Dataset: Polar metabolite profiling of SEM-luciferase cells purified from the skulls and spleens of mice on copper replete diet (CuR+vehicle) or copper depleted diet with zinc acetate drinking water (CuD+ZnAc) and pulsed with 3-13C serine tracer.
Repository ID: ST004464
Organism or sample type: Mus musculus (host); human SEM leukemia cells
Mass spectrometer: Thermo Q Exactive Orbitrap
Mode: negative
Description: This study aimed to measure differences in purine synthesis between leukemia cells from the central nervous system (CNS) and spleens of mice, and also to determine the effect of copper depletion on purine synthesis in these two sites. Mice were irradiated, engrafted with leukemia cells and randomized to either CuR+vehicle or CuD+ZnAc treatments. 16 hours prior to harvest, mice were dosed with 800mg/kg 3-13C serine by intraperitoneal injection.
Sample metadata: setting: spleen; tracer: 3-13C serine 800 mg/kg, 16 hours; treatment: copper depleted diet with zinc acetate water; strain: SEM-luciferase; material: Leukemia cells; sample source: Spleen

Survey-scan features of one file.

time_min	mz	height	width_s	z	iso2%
16.11	205.072	7.0e4	48	-	-
16.11	168.984	6.7e4	28	-	-
16.11	193.015	6.4e4	12	-	-
16.13	111.009	1.7e6	38	-	-
16.13	127.004	1.5e6	14	-	-
16.15	216.016	9.3e4	9	-	-
16.15	160.026	8.4e4	54	-	-
16.15	114.936	7.5e4	45	-	-
16.17	215.057	8.0e4	84	-	-
16.19	112.988	4.7e5	9	-	-
16.21	117.020	1.3e6	7	-	-
16.21	353.976	1.8e5	20	-	-
16.21	175.033	1.1e5	12	-	-
16.23	406.904	1.5e5	62	-	-
16.23	314.887	9.3e4	63	-	-
16.23	499.151	8.1e4	41	-	-
16.23	196.026	7.7e4	62	-	-
16.23	322.999	7.4e4	27	-	-
16.25	125.900	1.6e5	28	-	-
16.25	390.983	9.1e4	29	-	-
16.27	197.978	1.4e5	35	-	-
16.27	260.993	7.7e4	77	-	-
16.29	231.975	2.2e5	27	-	-
16.29	175.018	1.5e5	41	-	-
16.29	192.912	1.2e5	66	-	-
16.29	139.999	7.3e4	112	-	-
16.29	95.014	7.3e4	33	-	-
16.29	98.956	7.2e4	41	-	-
16.31	405.032	8.2e4	18	-	-
16.35	96.970	1.5e6	67	-	-
16.35	117.020	1.3e6	21	-	-
16.35	74.994	9.0e4	52	-	-
16.35	94.984	8.1e4	13	-	-
16.35	214.072	7.2e4	109	-	-
16.35	179.047	6.7e4	7	-	-
16.35	105.936	6.4e4	52	-	-
16.37	381.989	3.7e5	21	1	-
16.37	261.967	3.2e5	21	-	-
16.42	235.954	3.0e5	90	-	-
16.42	233.925	7.5e4	14	-	-
